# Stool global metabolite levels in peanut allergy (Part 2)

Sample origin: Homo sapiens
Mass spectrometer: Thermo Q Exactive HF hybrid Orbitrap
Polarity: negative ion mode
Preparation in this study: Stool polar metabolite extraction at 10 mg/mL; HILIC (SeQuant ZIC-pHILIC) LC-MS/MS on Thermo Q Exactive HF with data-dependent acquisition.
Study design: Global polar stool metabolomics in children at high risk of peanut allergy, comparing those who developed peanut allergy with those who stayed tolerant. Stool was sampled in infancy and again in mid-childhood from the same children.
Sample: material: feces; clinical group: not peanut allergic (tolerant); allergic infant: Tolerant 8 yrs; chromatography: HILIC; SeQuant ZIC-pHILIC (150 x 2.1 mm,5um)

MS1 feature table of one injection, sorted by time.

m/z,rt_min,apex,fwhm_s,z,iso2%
90.027,14.70,5.2e4,16,-,-
274.141,14.79,6.3e4,18,1,-
235.953,14.79,4.6e4,49,-,-
203.056,14.82,1.3e5,13,1,-
173.129,14.82,5.0e4,9,-,-
246.062,14.84,1.1e5,15,-,-
96.976,14.84,9.8e4,7,-,-
359.125,14.84,5.2e4,15,1,-
210.972,14.86,4.7e4,13,-,-
168.981,14.88,2.9e5,10,-,-
249.025,14.90,1.1e5,10,1,-
241.002,14.90,5.8e4,9,-,-
96.941,14.92,1.7e5,11,-,-
221.030,14.92,1.2e5,16,1,-
97.958,14.94,5.7e4,11,-,-
152.917,14.94,5.2e4,14,-,-
196.931,14.94,5.1e4,9,-,-
174.937,14.96,7.9e4,10,-,-
152.986,14.96,5.3e4,5,-,-
123.901,14.96,4.5e4,28,-,-
318.997,14.99,1.5e5,9,-,-
173.129,14.99,6.4e4,19,-,-
89.038,14.99,4.9e4,26,-,-
131.034,14.99,4.8e4,11,-,-
195.926,14.99,4.6e4,9,-,-
168.963,15.01,1.7e5,12,-,-
158.934,15.01,1.1e5,24,-,-
335.157,15.01,9.5e4,19,-,-
336.859,15.01,7.6e4,11,-,-
238.891,15.01,7.4e4,15,-,-
91.039,15.01,7.2e4,18,-,-
180.942,15.01,6.6e4,15,-,-
159.066,15.01,4.8e4,51,-,-
136.939,15.03,6.1e4,13,1,-
279.018,15.05,1.1e5,13,-,-
232.046,15.05,5.8e4,16,-,-
91.039,15.07,7.9e4,8,-,-
187.108,15.07,5.1e4,25,-,-
173.009,15.09,1.7e5,14,1,-
275.023,15.11,9.3e4,10,1,-
224.906,15.14,5.5e4,15,-,-
101.060,15.18,2.0e5,564,-,-
166.957,15.20,8.9e4,10,-,-
115.039,15.22,4.8e4,24,-,-
89.039,15.22,4.5e4,7,-,-
117.018,15.26,8.3e4,34,-,-
734.169,15.28,1.1e5,36,-,-
85.028,15.28,4.9e4,160,-,-
91.039,15.30,8.7e4,14,-,-
131.034,15.30,8.0e4,37,-,-
197.006,15.34,1.1e5,13,-,-
165.040,15.37,9.9e4,77,-,-
87.008,15.37,9.6e4,37,-,-
105.935,15.37,4.5e4,22,-,-
174.982,15.39,2.0e5,11,1,-
734.670,15.39,6.0e4,43,2,-
89.008,15.39,5.0e4,51,-,-
166.054,15.41,8.7e4,33,-,-
129.055,15.41,7.5e4,97,-,-
151.040,15.41,4.7e4,37,-,-
175.067,15.43,1.2e5,14,-,-
133.086,15.43,9.8e4,54,1,-
89.039,15.43,4.5e4,10,-,-
91.039,15.51,8.8e4,10,-,-
89.038,15.51,4.6e4,7,-,-
133.014,15.53,9.4e4,48,-,-
235.953,15.55,5.5e4,366,-,-
115.039,15.55,4.6e4,13,-,-
117.019,15.85,8.5e4,35,-,-
161.093,15.90,2.2e5,26,1,-
122.967,16.03,1.2e5,58,-,-
307.151,16.03,9.2e4,47,-,-
91.039,16.03,8.8e4,22,-,-
180.958,16.03,8.4e4,126,-,-
89.039,16.10,4.5e4,9,-,-
95.979,16.12,8.2e4,73,-,-
159.113,16.14,1.9e5,23,1,-
92.021,16.20,6.9e4,161,-,-
89.008,16.20,4.7e4,5,-,-
197.009,16.33,1.6e5,15,-,-
281.108,16.33,8.9e4,33,-,-
89.008,16.33,4.6e4,6,-,-
122.967,16.37,1.2e5,26,-,-
201.135,16.39,8.0e4,20,1,-
263.097,16.39,6.0e4,30,-,-
129.055,16.45,4.9e4,6,1,-
140.965,16.48,1.2e5,132,-,-
246.930,16.52,6.2e4,123,-,-
89.008,16.52,4.8e4,13,-,-
89.039,16.60,5.0e4,55,-,-
203.140,16.69,6.5e4,23,1,-
91.039,16.88,1.1e5,139,-,-
222.915,16.88,7.0e4,129,-,-
156.943,16.90,1.4e5,122,-,-
93.000,16.90,7.5e4,231,-,-
89.009,16.95,4.7e4,17,-,-
164.071,16.99,5.0e4,11,1,-
424.230,17.01,7.1e4,22,1,-
105.935,17.01,4.4e4,40,-,-
113.024,17.05,4.8e4,36,-,-
738.151,17.11,4.5e4,44,2,-
728.664,17.13,6.9e4,41,-,-
131.082,17.22,8.1e4,5,-,-
89.038,17.22,4.6e4,31,-,-
129.091,17.24,4.4e4,20,-,-
249.146,17.29,1.0e5,17,-,-
156.943,17.33,1.1e5,28,-,-
117.018,17.33,6.2e4,44,-,-
133.086,17.42,1.3e5,188,-,-
287.136,17.42,6.6e4,38,1,-
101.023,17.46,1.1e5,17,-,-
134.960,17.46,6.1e4,155,-,-
164.071,17.50,5.8e4,116,-,-
131.055,17.54,5.0e4,14,-,-
171.075,17.58,1.1e5,21,1,-
215.065,17.58,8.8e4,21,1,-
205.050,17.58,4.5e4,24,-,-
189.073,17.60,6.0e4,26,-,-
285.154,17.63,6.3e4,21,-,-
115.039,17.65,4.8e4,32,-,-
89.039,17.71,5.1e4,17,-,-
96.976,17.71,4.7e4,37,-,-
89.008,17.75,5.0e4,5,-,-
101.023,17.77,1.1e5,53,-,-
75.008,17.77,4.5e4,49,-,-
89.008,17.83,5.3e4,29,-,-
117.019,17.90,4.6e4,57,-,-
122.967,18.07,1.3e5,17,-,-
95.979,18.10,8.6e4,188,1,-
134.960,18.21,6.5e4,61,-,-
317.147,18.23,1.8e5,32,1,-
96.976,18.27,4.4e4,11,-,-
140.965,18.31,1.2e5,15,-,-
116.928,18.39,4.6e4,45,-,-
188.939,18.42,2.1e5,91,-,-
140.965,18.46,1.3e5,44,1,14
89.008,18.48,5.0e4,16,-,-
122.967,18.52,1.3e5,14,-,-
115.039,18.52,4.5e4,16,-,-
122.967,18.70,1.4e5,37,-,-
294.904,18.70,4.8e4,71,-,-
228.932,18.72,1.2e5,80,-,-
145.098,18.74,6.6e4,12,-,-
89.008,18.74,5.1e4,14,-,-
156.943,18.81,1.6e5,85,-,-
180.958,18.81,9.1e4,76,-,-
246.930,18.81,7.2e4,68,-,-
112.936,18.81,7.0e4,13,-,-
89.038,18.81,4.4e4,6,-,-
91.039,18.83,9.3e4,37,-,-
222.915,18.87,7.9e4,76,-,-
162.960,18.93,1.3e5,93,-,-
115.039,18.99,5.2e4,36,-,-
117.018,18.99,4.8e4,17,-,-
145.129,19.12,8.5e4,5,-,-
89.038,19.12,6.0e4,5,-,-
105.935,19.16,4.6e4,31,-,-
91.039,19.19,1.0e5,20,-,-
89.039,19.19,6.1e4,11,-,-
96.976,19.19,4.7e4,19,-,-
128.035,19.21,4.5e4,48,-,-
153.112,19.25,1.1e5,6,-,-
134.960,19.25,7.9e4,47,-,-
929.191,19.25,6.0e4,29,-,-
203.088,19.27,1.3e5,31,-,-
129.055,19.27,8.3e4,70,-,-
89.008,19.29,6.2e4,24,-,-
151.039,19.29,5.2e4,18,-,-
93.018,19.29,5.2e4,14,-,-
219.066,19.31,1.2e5,26,1,-
230.076,19.31,1.1e5,31,-,-
153.112,19.33,1.4e5,12,-,-
115.039,19.33,5.4e4,44,-,-
129.091,19.33,5.2e4,11,-,-
419.150,19.33,4.9e4,22,1,-
145.129,19.35,2.0e5,17,1,-
74.990,19.35,7.7e4,290,-,-
319.063,19.35,7.0e4,29,-,-
145.128,19.37,1.6e5,17,1,-
146.095,19.37,8.1e4,19,-,-
89.038,19.37,5.1e4,14,-,-
115.076,19.39,2.6e5,471,1,-
157.123,19.39,2.5e5,744,-,-
121.029,19.39,2.5e5,576,1,-
313.186,19.39,1.9e5,25,1,-
220.178,19.39,1.8e5,64,1,-
145.066,19.39,1.3e5,9,-,-
251.062,19.39,1.2e5,31,1,-
117.018,19.39,5.3e4,60,-,-
233.154,19.39,4.6e4,43,-,-
151.039,19.41,6.1e4,27,-,-
159.066,19.41,4.9e4,23,-,-
166.054,19.45,9.5e4,354,-,-
90.027,19.45,8.8e4,359,-,-
291.055,19.45,6.6e4,35,-,-
164.071,19.48,6.8e4,87,-,-
93.018,19.48,5.3e4,23,-,-
128.035,19.48,5.2e4,20,-,-
75.008,19.48,4.9e4,56,-,-
129.091,19.48,4.4e4,21,-,-
161.045,19.50,1.3e5,112,-,-
91.039,19.52,9.3e4,15,-,-
89.039,19.54,5.7e4,12,-,-
105.935,19.54,5.1e4,38,-,-
96.976,19.56,4.5e4,29,-,-
172.957,19.62,1.6e5,195,-,-
95.979,19.68,8.6e4,349,-,-
94.992,19.72,8.4e4,87,-,-
89.008,19.85,5.8e4,26,-,-
114.055,19.87,6.3e4,15,-,-
89.038,19.89,5.1e4,19,-,-
94.992,19.91,9.0e4,10,-,-
122.967,19.93,1.4e5,34,-,-
89.009,19.93,4.6e4,9,-,-
91.039,20.06,1.0e5,44,-,-
140.965,20.08,1.4e5,42,-,-
122.967,20.13,1.2e5,19,-,-
117.018,20.13,5.7e4,18,-,-
94.992,20.23,9.1e4,31,-,-
129.055,20.25,5.6e4,25,-,-
96.976,20.34,4.6e4,8,-,-
115.039,20.34,4.4e4,14,-,-
89.039,20.36,5.6e4,11,-,-
114.055,20.40,6.1e4,17,-,-
89.039,20.47,5.2e4,12,-,-
89.038,20.57,5.5e4,9,-,-
89.008,20.59,5.6e4,17,-,-
75.008,20.59,4.9e4,48,-,-
91.039,20.74,9.4e4,35,-,-
89.008,20.74,5.6e4,8,-,-
89.039,20.78,5.5e4,14,-,-
117.018,20.82,4.4e4,52,-,-
145.098,20.85,1.5e5,30,-,-
140.965,20.87,1.4e5,46,-,-
89.008,20.89,5.6e4,11,-,-
92.021,20.95,7.9e4,370,1,11
89.038,21.03,5.9e4,28,-,-
93.018,21.10,4.6e4,9,-,-
145.050,21.12,1.5e5,289,-,-
140.965,21.14,1.5e5,37,-,-
89.039,21.14,5.4e4,9,-,-
94.992,21.16,1.4e5,52,-,-
89.008,21.20,5.6e4,10,-,-
91.039,21.29,8.7e4,11,-,-
89.039,21.29,5.3e4,8,-,-
165.040,21.33,6.1e4,22,-,-
133.086,21.35,8.8e4,206,-,-
122.967,21.40,1.3e5,58,-,-
91.039,21.48,9.2e4,19,-,-
89.039,21.48,5.6e4,14,-,-
93.018,21.56,4.8e4,9,-,-
90.027,21.58,9.0e4,18,-,-
89.008,21.58,5.8e4,9,-,-
89.038,21.63,5.8e4,23,-,-
115.039,21.65,4.5e4,14,-,-
122.967,21.67,1.4e5,23,-,-
117.019,21.67,4.5e4,17,-,-
91.039,21.71,1.2e5,22,-,-
93.018,21.78,4.7e4,22,-,-
111.019,21.82,6.9e4,23,-,-
140.965,21.90,1.6e5,70,-,-
129.055,21.90,6.3e4,171,-,-
89.008,21.90,5.9e4,6,-,-
164.071,21.90,5.0e4,239,-,-
89.039,21.94,5.5e4,14,-,-
75.008,22.12,4.4e4,32,-,-
111.019,22.16,5.7e4,20,-,-
89.008,22.28,5.9e4,24,-,-
75.008,22.30,4.5e4,9,-,-
114.055,22.41,5.3e4,63,-,-
134.960,22.43,8.4e4,242,-,-
111.019,22.43,6.6e4,49,-,-
93.018,22.43,4.9e4,18,-,-
161.045,22.45,9.1e4,47,-,-
101.023,22.50,8.3e4,66,-,-
89.008,22.52,6.0e4,4,-,-
89.008,22.69,5.4e4,7,-,-
90.027,22.77,1.0e5,115,-,-
122.967,22.81,1.3e5,51,-,-
89.008,22.81,6.1e4,19,-,-
91.039,22.85,1.1e5,72,-,-
246.930,22.85,9.4e4,369,-,-
262.907,22.85,4.5e4,365,-,-
166.054,22.87,8.6e4,245,-,-
74.990,23.11,6.8e4,158,-,-
89.038,23.13,4.4e4,11,-,-
89.008,23.15,6.2e4,18,-,-
117.019,23.17,4.4e4,28,-,-
89.039,23.21,6.0e4,27,-,-
115.076,23.32,2.2e5,103,-,-
111.019,23.34,5.6e4,10,-,-
129.055,23.41,6.0e4,20,-,-
140.965,23.43,1.6e5,232,-,-
222.915,23.45,1.2e5,445,-,-
122.967,23.47,1.3e5,25,-,-
89.038,23.47,6.2e4,6,-,-
101.023,23.49,6.7e4,16,-,-
111.019,23.49,5.4e4,47,-,-
89.039,23.53,6.1e4,13,-,-
134.960,23.57,8.3e4,30,-,-
89.008,23.57,6.0e4,8,-,-
180.958,23.62,1.3e5,336,-,-
129.055,23.62,5.1e4,9,-,-
89.038,23.70,5.3e4,6,-,-
89.008,23.72,5.5e4,4,-,-
89.008,23.78,6.0e4,6,-,-
129.055,23.78,5.6e4,18,-,-
101.023,23.85,8.0e4,48,-,-
96.969,23.89,1.4e5,117,-,-
93.000,23.91,1.1e5,413,-,-
91.039,23.99,9.2e4,44,-,-
89.039,23.99,6.3e4,20,-,-
93.018,23.99,4.6e4,14,-,-
92.021,24.08,8.7e4,287,-,-
122.967,24.14,1.4e5,63,-,-
247.912,24.18,4.8e4,279,-,-
89.008,24.23,6.2e4,9,-,-
111.019,24.31,5.0e4,27,-,-
91.039,24.35,8.9e4,6,-,-
101.060,24.37,1.4e5,271,-,-
89.038,24.39,6.7e4,20,-,-
89.008,24.46,6.4e4,10,-,-
111.019,24.48,4.4e4,9,-,-
91.039,24.52,1.0e5,39,-,-
89.008,24.56,6.0e4,5,-,-
115.076,24.58,2.0e5,60,-,-
172.957,24.58,4.6e4,42,-,-
115.039,24.58,4.4e4,17,-,-
129.091,24.61,4.4e4,34,-,-
111.019,24.65,4.7e4,18,-,-
115.039,24.84,4.4e4,22,-,-
89.008,24.90,6.6e4,17,-,-
300.894,24.90,5.0e4,96,-,-
89.008,24.96,6.8e4,10,-,-
312.902,24.96,4.6e4,359,-,-
288.887,24.98,4.7e4,273,-,-
111.019,25.01,5.0e4,34,-,-
93.018,25.03,4.8e4,30,-,-
129.055,25.09,6.9e4,172,-,-
328.879,25.11,5.4e4,348,-,-
89.038,25.13,7.8e4,34,-,-
89.038,25.21,5.0e4,10,-,-
117.018,25.21,4.7e4,44,-,-
89.008,25.26,7.8e4,19,-,-
100.966,25.26,5.0e4,20,-,-
93.018,25.28,4.8e4,20,-,-
140.978,25.36,4.9e4,25,-,-
344.877,25.42,6.8e4,109,-,-
111.019,25.42,5.2e4,30,-,-
394.851,25.42,4.9e4,168,-,-
364.873,25.46,6.0e4,110,-,-
80.011,25.49,1.3e5,18,-,-
101.023,25.59,6.0e4,15,-,-
336.888,25.61,6.1e4,115,-,-
166.054,25.63,8.2e4,60,-,-
93.018,25.71,5.2e4,39,-,-
91.039,25.74,1.0e5,33,-,-
291.895,25.74,7.2e4,131,-,-
311.891,25.76,4.7e4,114,-,-
89.039,25.84,7.8e4,27,-,-
114.055,25.84,5.7e4,25,-,-
101.003,25.84,5.5e4,41,-,-
199.170,25.84,4.8e4,317,1,-
96.969,25.86,1.2e5,100,-,-
101.023,25.86,7.6e4,29,-,-
303.903,25.93,6.9e4,122,-,-
283.906,25.93,5.4e4,122,-,-
89.008,25.95,7.6e4,15,-,-
96.976,25.97,4.4e4,22,-,-
111.019,26.03,5.5e4,25,-,-
151.039,26.05,4.9e4,66,-,-
121.029,26.07,2.1e5,209,-,-
91.039,26.07,1.1e5,14,-,-
95.979,26.07,6.5e4,103,-,-
250.920,26.07,5.1e4,130,-,-
74.993,26.11,2.6e5,8,1,-
100.966,26.13,7.3e4,8,-,-
91.039,26.17,1.1e5,15,-,-
101.003,26.17,7.8e4,19,-,-
612.797,26.20,6.5e4,45,-,-
96.987,26.24,8.3e4,28,-,-
400.868,26.26,2.8e5,66,1,-
294.904,26.26,2.8e5,96,-,-
92.021,26.26,7.0e4,6,-,-
484.850,26.26,5.5e4,39,-,-
80.011,26.28,2.7e5,41,-,-
334.896,26.28,1.7e5,105,-,-
347.886,26.28,1.5e5,32,-,-
367.882,26.28,9.1e4,37,-,-
440.860,26.28,5.9e4,45,-,-
75.008,26.28,4.9e4,55,-,-
115.076,26.30,2.8e5,126,-,-
506.832,26.30,6.2e4,56,-,-
156.943,26.34,2.4e5,436,-,-
140.977,26.34,1.0e5,33,-,-
206.949,26.34,8.2e4,32,-,-
409.867,26.34,5.0e4,93,-,-
114.055,26.34,4.4e4,10,-,-
89.008,26.36,8.0e4,15,-,-
100.966,26.36,7.9e4,10,-,-
